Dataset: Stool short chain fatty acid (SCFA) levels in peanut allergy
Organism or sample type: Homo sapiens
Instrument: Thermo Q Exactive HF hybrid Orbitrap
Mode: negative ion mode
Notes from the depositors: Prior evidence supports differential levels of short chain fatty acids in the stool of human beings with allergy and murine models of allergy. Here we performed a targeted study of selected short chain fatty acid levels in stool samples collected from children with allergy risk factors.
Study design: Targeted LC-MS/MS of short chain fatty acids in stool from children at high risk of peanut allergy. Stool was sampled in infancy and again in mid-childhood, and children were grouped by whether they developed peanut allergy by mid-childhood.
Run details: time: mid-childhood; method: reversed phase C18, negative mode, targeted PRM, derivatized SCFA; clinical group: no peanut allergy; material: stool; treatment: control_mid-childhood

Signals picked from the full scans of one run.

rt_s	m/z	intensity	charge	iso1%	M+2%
439	218.854	6.3e3	-	-	-
439	154.991	5.6e3	-	-	-
439	235.863	1.9e4	-	-	-
439	294.110	1.7e4	-	-	-
439	267.076	6.3e3	-	-	-
439	310.157	6.9e3	-	-	-
439	334.066	6.1e3	-	-	-
440	218.989	1.6e4	-	-	-
440	364.967	1.4e4	-	-	-
440	209.919	6.4e3	-	-	-
440	154.898	6.2e3	-	-	-
440	296.021	1.1e4	-	-	-
440	172.929	5.7e3	-	-	-
440	229.937	5.6e3	-	-	-
440	177.040	5.6e3	-	-	-
441	235.990	2.4e4	-	-	-
441	170.987	1.2e4	-	-	-
441	256.847	7.2e3	-	-	-
441	263.015	6.6e3	-	-	-
441	195.924	6.2e3	-	-	-
441	362.942	5.9e3	-	-	-
441	292.909	5.6e3	-	-	-
441	207.984	7.7e3	-	-	-
441	321.912	6.3e3	-	-	-
441	333.899	7.8e3	-	-	-
442	190.993	1.0e4	-	-	-
442	213.873	7.4e3	-	-	-
442	297.001	5.8e3	-	-	-
442	242.875	5.5e3	-	-	-
443	333.125	5.8e3	-	-	-
443	364.132	8.9e3	-	-	-
443	393.035	8.6e3	-	-	-
443	199.097	6.7e3	-	-	-
443	221.842	6.0e3	-	-	-
443	285.037	5.7e3	-	-	-
443	173.829	2.5e4	-	-	-
443	151.039	1.0e4	-	-	-
443	154.014	1.0e4	-	-	-
443	194.057	9.1e3	-	-	-
443	259.856	8.8e3	-	-	-
443	339.909	8.3e3	-	-	-
443	256.986	6.3e3	-	-	-
443	355.021	6.2e3	-	-	-
444	170.987	1.3e4	-	-	-
444	334.118	1.2e4	-	-	-
444	359.141	2.6e4	-	-	-
444	233.068	1.1e4	-	-	-
444	297.142	7.0e3	-	-	-
444	335.034	6.0e3	-	-	-
444	227.011	1.0e4	-	-	-
444	190.993	1.0e4	-	-	-
444	333.938	6.9e3	-	-	-
444	195.004	6.0e3	-	-	-
445	190.001	6.2e3	-	-	-
445	293.126	2.4e4	-	-	-
445	317.831	6.6e3	-	-	-
445	257.919	5.9e3	-	-	-
446	263.035	5.8e3	-	-	-
446	255.124	1.8e4	-	-	-
446	168.991	6.1e3	-	-	-
446	340.023	6.7e3	-	-	-
447	304.914	1.2e4	-	-	-
447	229.901	5.7e3	-	-	-
447	210.052	1.7e4	-	-	-
447	372.904	5.9e3	-	-	-
448	170.987	1.3e4	-	-	-
448	202.993	8.0e3	-	-	-
448	215.013	6.7e3	-	-	-
448	178.025	6.6e3	-	-	-
448	173.081	8.1e3	-	-	-
448	399.920	7.1e3	-	-	-
448	291.884	6.8e3	-	-	-
448	235.862	2.3e4	-	-	-
448	230.989	9.1e3	-	-	-
448	221.842	5.6e3	-	-	-
449	351.132	1.0e4	-	-	-
449	383.183	7.8e3	-	-	-
449	271.005	6.6e3	-	-	-
449	168.980	6.2e3	-	-	-
449	313.109	2.5e4	-	-	-
449	183.007	6.6e3	-	-	-
449	158.082	5.7e3	-	-	-
449	359.114	1.4e4	-	-	-
449	277.995	9.3e3	-	-	-
449	207.984	8.0e3	-	-	-
449	235.864	7.7e3	-	-	-
450	249.964	7.7e3	-	-	-
450	296.891	7.0e3	-	-	-
450	321.192	2.8e4	-	-	-
450	431.017	6.4e3	-	-	-
450	235.120	6.0e3	-	-	-
450	225.015	5.7e3	-	-	-
450	235.990	2.2e4	-	-	-
450	190.993	1.1e4	-	-	-
450	314.874	6.8e3	-	-	-
450	195.005	5.7e3	-	-	-
450	352.988	5.6e3	-	-	-
450	182.977	5.6e3	-	-	-
451	307.856	7.1e3	-	-	-
451	177.040	5.8e3	-	-	-
